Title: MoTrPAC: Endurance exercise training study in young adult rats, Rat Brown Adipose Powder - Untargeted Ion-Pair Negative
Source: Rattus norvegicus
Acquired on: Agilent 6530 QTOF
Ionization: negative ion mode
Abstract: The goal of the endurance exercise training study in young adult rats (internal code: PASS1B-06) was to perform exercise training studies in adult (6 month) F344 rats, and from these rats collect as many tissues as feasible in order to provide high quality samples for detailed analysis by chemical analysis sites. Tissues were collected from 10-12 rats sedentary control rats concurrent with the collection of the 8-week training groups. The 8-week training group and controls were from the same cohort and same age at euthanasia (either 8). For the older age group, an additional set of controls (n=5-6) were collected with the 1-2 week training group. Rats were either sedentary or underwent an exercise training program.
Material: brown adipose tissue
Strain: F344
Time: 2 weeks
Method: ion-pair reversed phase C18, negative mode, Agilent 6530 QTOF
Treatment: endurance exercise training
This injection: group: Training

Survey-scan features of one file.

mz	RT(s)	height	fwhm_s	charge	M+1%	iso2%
361.141	133	2.6e3	7	-	-	-
504.193	133	2.5e3	6	-	-	-
751.210	133	2.5e3	5	1	75	-
607.291	133	2.3e3	5	-	-	-
436.242	134	9.6e3	7	1	27	-
530.190	134	8.3e3	8	1	36	-
304.102	134	6.8e3	13	-	-	-
639.297	134	4.6e3	7	1	33	-
651.250	134	4.4e3	6	-	-	-
354.082	134	4.1e3	10	-	-	-
601.270	134	3.1e3	6	-	-	-
429.099	134	3.1e3	10	-	-	-
701.232	134	2.7e3	6	-	-	-
620.121	134	2.6e3	12	-	-	-
657.271	134	2.3e3	4	-	-	-
765.272	134	2.3e3	5	-	-	-
586.183	134	2.3e3	7	-	-	-
548.154	135	3.6e3	10	-	-	-
457.180	135	2.8e3	11	-	-	-
469.137	135	2.7e3	8	-	-	-
551.143	135	2.2e3	10	-	-	-
451.163	136	3.0e3	8	-	-	-
398.062	137	2.5e3	11	-	-	-
236.003	137	2.5e3	12	-	-	-
325.042	138	4.7e3	7	-	-	-
374.994	138	4.3e3	5	-	-	-
458.103	138	3.3e3	8	-	-	-
456.996	138	2.3e3	8	-	-	-
556.975	139	2.6e3	4	-	-	-
705.134	140	2.2e3	13	-	-	-
541.129	141	7.0e3	22	-	-	-
371.083	141	2.6e3	18	-	-	-
682.254	141	2.6e3	10	-	-	-
625.132	141	2.2e3	20	-	-	-
594.230	142	8.5e3	11	-	-	-
294.095	142	6.9e3	25	-	-	-
600.249	142	5.8e3	11	-	-	-
618.223	142	3.9e3	8	1	33	-
442.156	142	3.4e3	13	-	-	-
538.121	142	2.3e3	9	-	-	-
385.139	142	2.3e3	8	-	-	-
417.065	143	8.4e3	10	1	29	-
423.083	143	7.4e3	10	-	-	-
435.038	143	5.1e3	9	1	32	-
747.306	143	4.4e3	9	-	-	-
748.416	143	4.1e3	6	-	-	-
759.259	143	4.1e3	9	-	-	-
588.212	143	4.0e3	11	-	-	-
465.145	143	3.9e3	10	-	-	-
689.296	143	3.8e3	8	1	50	74
614.199	143	3.8e3	10	1	54	-
613.312	143	2.8e3	6	-	-	-
723.219	143	2.8e3	8	-	-	-
358.235	143	2.3e3	12	-	-	-
690.184	143	2.2e3	10	-	-	-
607.292	144	1.1e4	7	1	32	41
754.348	144	1.0e4	7	1	37	51
454.216	144	9.5e3	7	1	36	43
742.396	144	9.4e3	6	1	35	-
595.338	144	8.1e3	8	1	25	-
310.151	144	7.1e3	8	-	-	-
136.108	144	6.9e3	8	-	-	-
270.005	144	5.9e3	11	-	-	-
570.143	144	5.7e3	8	1	48	-
452.211	144	4.7e3	7	-	-	-
895.471	144	4.6e3	6	-	-	-
907.425	144	4.6e3	5	1	49	56
765.278	144	4.4e3	9	1	39	48
741.191	144	4.4e3	8	-	-	-
605.286	144	4.2e3	7	-	-	-
889.453	144	3.9e3	7	1	78	-
594.134	144	3.8e3	8	-	-	-
830.333	144	3.5e3	7	-	-	-
303.044	144	3.5e3	11	-	-	-
1060.501	144	3.3e3	5	-	-	-
299.138	144	3.2e3	7	-	-	-
432.032	144	3.2e3	8	-	-	-
747.209	144	3.2e3	9	-	-	-
901.404	144	3.1e3	5	-	-	-
730.360	144	3.1e3	6	-	-	-
812.360	144	3.1e3	6	-	-	-
317.101	144	3.0e3	10	-	-	-
534.214	144	2.9e3	8	-	-	-
295.204	144	2.9e3	6	-	-	-
528.199	144	2.7e3	7	-	-	-
527.196	144	2.7e3	6	-	-	-
680.269	144	2.4e3	6	-	-	-
912.335	144	2.4e3	7	-	-	-
729.237	144	2.4e3	7	-	-	-
677.342	144	2.4e3	8	-	-	-
380.130	144	2.4e3	4	-	-	-
441.257	144	2.3e3	5	-	-	-
901.488	144	2.3e3	5	-	-	-
362.000	144	2.2e3	12	-	-	-
459.126	145	1.1e4	11	1	26	41
665.304	145	1.1e4	9	1	34	-
99.926	145	9.2e3	19	-	-	-
380.177	145	8.9e3	8	-	-	-
671.322	145	8.5e3	9	1	29	-
683.275	145	8.3e3	9	1	36	46
588.114	145	7.8e3	8	1	40	52
760.369	145	7.0e3	6	1	36	44
536.219	145	6.9e3	9	1	32	39
277.084	145	6.4e3	11	-	-	-
818.379	145	5.4e3	7	1	35	-
836.352	145	4.9e3	7	1	50	44
524.264	145	4.4e3	9	-	-	-
606.183	145	4.2e3	10	-	-	-
677.255	145	4.2e3	7	1	43	52
561.172	145	4.2e3	8	-	-	-
445.192	145	4.0e3	7	-	-	-
688.187	145	4.0e3	11	-	-	-
748.326	145	3.9e3	6	-	-	-
824.399	145	3.8e3	7	-	-	-
453.197	145	3.7e3	9	-	-	-
659.286	145	3.6e3	7	-	-	-
288.180	145	3.6e3	7	-	-	-
599.269	145	3.4e3	7	-	-	-
558.163	145	3.3e3	5	-	-	-
576.282	145	3.3e3	4	-	-	-
913.444	145	3.1e3	5	-	-	-
606.279	145	2.8e3	5	-	-	-
753.326	145	2.8e3	7	-	-	-
842.372	145	2.8e3	7	-	-	-
446.192	145	2.8e3	7	-	-	-
758.360	145	2.7e3	5	-	-	-
681.274	145	2.7e3	7	-	-	-
131.946	145	2.6e3	20	-	-	-
714.247	145	2.5e3	7	-	-	-
381.139	145	2.5e3	9	-	-	-
702.290	145	2.5e3	5	-	-	-
592.126	145	2.4e3	8	-	-	-
563.165	145	2.3e3	7	-	-	-
971.453	145	2.3e3	5	-	-	-
752.344	145	2.2e3	5	-	-	-
601.356	145	2.2e3	5	-	-	-
117.929	146	1.1e4	16	-	-	-
396.139	146	9.3e3	10	1	22	-
114.934	146	6.0e3	17	-	-	-
246.028	146	5.5e3	20	-	-	-
576.160	146	5.4e3	9	1	39	-
383.143	146	4.8e3	9	1	39	-
371.188	146	4.7e3	10	-	-	-
115.921	146	4.1e3	16	-	-	-
517.041	146	3.9e3	13	-	-	-
368.077	146	3.2e3	11	-	-	-
456.121	146	3.2e3	9	-	-	-
841.263	146	2.8e3	9	-	-	-
741.287	146	2.7e3	7	-	-	-
706.159	146	2.4e3	12	-	-	-
415.026	146	2.3e3	7	-	-	-
771.300	146	2.2e3	8	1	72	-
447.172	147	1.1e4	13	-	-	-
612.202	147	7.5e3	10	1	37	-
132.924	147	7.4e3	16	-	-	-
215.065	147	7.0e3	10	-	-	-
100.934	147	4.9e3	15	-	-	-
549.216	147	3.9e3	9	-	-	-
517.139	147	3.7e3	14	-	-	-
308.046	147	3.5e3	13	-	-	-
543.127	147	3.5e3	14	1	53	-
110.025	147	3.4e3	12	-	-	-
595.230	147	2.8e3	10	-	-	-
303.943	147	2.7e3	21	-	-	-
670.214	147	2.7e3	10	-	-	-
457.125	147	2.3e3	20	-	-	-
670.119	147	2.3e3	12	-	-	-
539.127	147	2.2e3	20	-	-	-
306.050	148	9.6e3	23	-	-	-
523.156	148	9.2e3	21	1	25	-
617.114	148	4.7e3	17	-	-	-
623.133	148	4.5e3	23	-	-	-
676.233	148	4.4e3	11	-	-	-
605.160	148	4.3e3	8	-	-	-
694.206	148	4.0e3	12	-	-	-
535.110	148	3.6e3	16	-	-	-
218.111	148	3.3e3	23	-	-	-
118.928	148	3.3e3	18	-	-	-
499.068	148	3.1e3	18	-	-	-
478.141	148	2.7e3	12	-	-	-
505.085	148	2.7e3	11	-	-	-
430.078	148	2.7e3	12	-	-	-
599.143	148	2.6e3	24	-	-	-
625.202	148	2.6e3	10	-	-	-
652.146	148	2.3e3	11	-	-	-
604.082	148	2.2e3	8	-	-	-
388.052	149	9.3e3	17	1	15	43
376.098	149	6.4e3	24	-	-	-
470.056	149	6.4e3	27	1	19	48
446.066	149	4.9e3	9	-	-	-
529.176	149	4.5e3	23	-	-	-
699.116	149	3.0e3	16	-	-	-
705.135	149	3.0e3	5	-	-	-
345.991	149	2.9e3	17	-	-	-
634.060	149	2.8e3	7	-	-	-
487.133	149	2.8e3	9	-	-	-
781.117	149	2.7e3	7	-	-	-
681.143	149	2.7e3	5	-	-	-
619.112	149	2.4e3	10	-	-	-
472.125	149	2.2e3	12	-	-	-
852.191	149	2.2e3	19	-	-	-
452.084	150	9.6e3	8	1	22	-
546.040	150	4.8e3	12	-	-	-
464.038	150	4.4e3	18	-	-	-
628.046	150	4.3e3	9	1	35	67
458.101	150	3.9e3	9	-	-	-
548.039	150	2.9e3	9	1	46	-
710.048	150	2.7e3	11	-	-	-
554.126	150	2.6e3	5	-	-	-
385.945	150	2.6e3	22	-	-	-
412.068	150	2.6e3	10	-	-	-
554.059	150	2.4e3	8	-	-	-
506.022	150	2.2e3	13	-	-	-
360.998	151	9.5e3	11	-	-	-
325.066	151	8.9e3	7	-	-	-
359.004	151	7.9e3	8	-	-	-
158.939	151	7.4e3	28	-	-	-
552.059	151	5.4e3	10	-	-	-
534.086	151	5.1e3	10	-	-	-
528.068	151	3.8e3	11	-	-	-
401.052	151	3.4e3	8	-	-	-
407.068	151	2.3e3	7	-	-	-
449.977	151	2.2e3	11	-	-	-
610.071	152	2.9e3	8	-	-	-
423.031	152	2.9e3	7	-	-	-
505.034	152	2.5e3	6	-	-	-
146.966	152	2.4e3	25	-	-	-
441.007	153	3.3e3	8	-	-	-
287.162	153	3.2e3	11	-	-	-
632.958	153	3.2e3	11	-	-	-
588.027	153	2.6e3	9	-	-	-
463.012	154	9.7e3	15	-	-	-
398.982	154	7.6e3	27	-	-	-
562.988	154	3.2e3	19	-	-	-
143.992	154	2.7e3	15	-	-	-
365.919	154	2.3e3	22	-	-	-
374.993	155	8.4e3	16	1	20	-
492.948	155	3.1e3	15	-	-	-
621.000	155	2.9e3	13	-	-	-
61.989	155	2.5e3	20	-	-	-
714.961	155	2.3e3	14	-	-	-
381.010	156	1.2e4	17	-	-	-
538.998	156	5.8e3	14	1	28	-
232.870	156	3.9e3	19	-	-	-
400.978	156	3.7e3	18	-	-	-
576.939	156	3.1e3	14	1	46	63
656.949	156	3.1e3	15	-	-	-
518.951	156	2.7e3	14	-	-	-
378.905	156	2.7e3	14	-	-	-
532.925	156	2.6e3	25	-	-	-
387.026	156	2.4e3	22	-	-	-
511.951	156	2.4e3	17	-	-	-
390.862	156	2.2e3	16	-	-	-
141.017	157	1.2e4	22	-	-	-
480.985	157	8.6e3	16	-	-	-
474.968	157	8.2e3	18	-	-	-
638.973	157	4.9e3	15	1	33	53
516.954	157	4.3e3	18	-	-	-
482.982	157	3.8e3	19	1	41	-
476.965	157	3.6e3	21	-	-	-
416.978	157	3.6e3	18	-	-	-
580.985	157	2.9e3	16	-	-	-
598.958	157	2.8e3	17	1	44	56
529.923	157	2.7e3	16	-	-	-
550.953	157	2.2e3	15	-	-	-
299.006	158	1.2e4	21	-	-	-
556.971	158	7.9e3	16	1	27	52
456.995	158	6.0e3	22	1	24	-
498.983	158	5.0e3	14	-	-	-
574.949	158	4.5e3	18	-	-	-
429.950	158	3.0e3	20	-	-	-
554.877	158	2.4e3	16	-	-	-
392.965	159	6.5e3	17	1	21	45
434.951	159	5.2e3	16	-	-	-
422.998	159	4.0e3	19	-	-	-
505.001	159	3.7e3	16	-	-	-
340.995	159	3.3e3	19	-	-	-
296.900	159	3.2e3	14	-	-	-
318.976	159	2.8e3	22	-	-	-
514.954	159	2.5e3	12	-	-	-
720.974	159	2.4e3	12	-	-	-
374.927	159	2.4e3	17	-	-	-
347.947	159	2.2e3	18	-	-	-
552.885	159	2.2e3	17	-	-	-
314.873	159	2.2e3	17	-	-	-
316.979	160	6.7e3	21	-	-	-
249.979	160	2.8e3	24	-	-	-
435.964	160	2.6e3	20	-	-	-
616.923	160	2.5e3	17	-	-	-
592.938	160	2.4e3	16	-	-	-
472.864	160	2.2e3	17	-	-	-
236.972	161	6.5e3	23	-	-	-
545.014	161	3.6e3	15	-	-	-
510.935	161	3.4e3	16	-	-	-
494.937	161	2.4e3	25	-	-	-
534.923	161	2.4e3	12	-	-	-
550.889	161	2.2e3	15	-	-	-
396.876	162	2.3e3	18	-	-	-
418.140	166	2.9e3	5	-	-	-
129.061	182	5.5e3	11	-	-	-
305.023	182	4.4e3	14	-	-	-
287.050	185	2.5e3	12	-	-	-
276.941	186	3.4e3	19	-	-	-
387.117	188	3.5e3	10	-	-	-
576.940	191	2.5e3	13	-	-	-
534.920	194	2.2e3	14	-	-	-
574.947	195	2.8e3	17	-	-	-
505.000	195	2.7e3	40	-	-	-
598.957	195	2.6e3	38	-	-	-
318.975	196	2.4e3	37	-	-	-
410.939	196	2.4e3	40	-	-	-
492.945	197	2.6e3	26	-	-	-
440.967	200	2.7e3	28	-	-	-
394.961	200	2.3e3	39	-	-	-
616.926	201	2.4e3	22	-	-	-
347.946	202	2.6e3	31	-	-	-
574.953	202	2.3e3	26	-	-	-
334.977	204	2.4e3	31	-	-	-
482.981	204	2.3e3	24	-	-	-
576.937	205	2.5e3	38	-	-	-
516.955	206	4.5e3	35	-	-	-
422.998	208	4.3e3	34	-	-	-
476.961	208	2.6e3	22	-	-	-
435.965	209	2.6e3	39	-	-	-
232.869	210	4.3e3	32	-	-	-
534.926	210	2.4e3	21	1	40	-
510.935	212	2.3e3	35	-	-	-
340.994	213	5.0e3	34	-	-	-
518.949	213	2.3e3	13	-	-	-
412.933	214	2.5e3	31	-	-	-
511.951	215	2.4e3	31	-	-	-
249.978	216	4.3e3	27	-	-	-
498.983	216	4.2e3	33	1	22	-
447.921	216	2.9e3	28	-	-	-
189.957	216	2.2e3	15	-	-	-
370.918	216	2.2e3	33	-	-	-
416.979	217	4.0e3	36	-	-	-
365.919	218	3.9e3	26	-	-	-
267.935	218	3.3e3	21	-	-	-
429.949	218	2.8e3	33	-	-	-
118.926	218	2.6e3	16	-	-	-
529.923	218	2.5e3	34	-	-	-
580.985	218	2.4e3	35	-	-	-
425.063	219	2.4e3	5	-	-	-
267.073	220	9.9e3	7	1	17	-
443.036	220	2.8e3	7	-	-	-
349.077	220	2.4e3	5	-	-	-
291.989	221	6.1e3	30	-	-	-
436.107	222	3.0e3	6	-	-	-
359.044	222	2.2e3	4	-	-	-
414.127	223	5.9e3	13	-	-	-
353.029	223	5.4e3	12	-	-	-
337.063	223	4.8e3	12	-	-	-
168.028	223	4.0e3	13	-	-	-
500.081	223	3.3e3	11	-	-	-
522.063	223	2.9e3	12	-	-	-
349.019	224	8.0e3	11	-	-	-
351.015	224	3.6e3	11	-	-	-
215.961	226	9.9e3	7	-	-	-
132.923	226	6.8e3	8	-	-	-
115.921	226	5.9e3	7	-	-	-
99.926	226	5.5e3	14	-	-	-
201.981	226	5.1e3	7	1	22	-
102.056	226	4.1e3	11	-	-	-
366.999	226	3.6e3	16	-	-	-
516.047	226	2.5e3	12	-	-	-
346.011	227	7.0e3	10	-	-	-
227.961	227	3.8e3	8	-	-	-
100.933	227	2.9e3	8	-	-	-
128.035	227	2.8e3	10	-	-	-
478.099	228	3.4e3	8	-	-	-
347.017	228	2.7e3	10	-	-	-
678.064	229	2.9e3	10	1	28	-
515.046	230	5.1e3	11	-	-	-
371.000	230	3.5e3	12	-	-	-
258.980	230	2.8e3	6	-	-	-
538.029	230	2.5e3	5	1	26	-
700.046	230	2.2e3	11	-	-	-
722.027	231	2.6e3	5	-	-	-
261.987	231	2.4e3	6	-	-	-
537.028	231	2.3e3	12	-	-	-
114.934	233	2.2e3	10	-	-	-
244.014	233	2.2e3	7	-	-	-
436.107	234	3.6e3	8	-	-	-
117.929	234	3.3e3	14	-	-	-
385.011	234	2.2e3	8	-	-	-
349.076	236	3.1e3	7	-	-	-
134.895	236	2.6e3	14	-	-	-
443.036	237	2.8e3	9	-	-	-
425.062	237	2.5e3	8	-	-	-
416.979	238	2.6e3	25	-	-	-
299.006	239	6.8e3	26	-	-	-
463.012	239	2.6e3	25	-	-	-
216.854	240	5.1e3	30	-	-	-
474.968	240	4.9e3	25	-	-	-
434.951	240	3.4e3	25	-	-	-
340.994	240	2.8e3	24	-	-	-
381.010	241	4.9e3	25	1	22	24
398.982	242	4.8e3	27	-	-	-
498.982	242	3.3e3	25	-	-	-
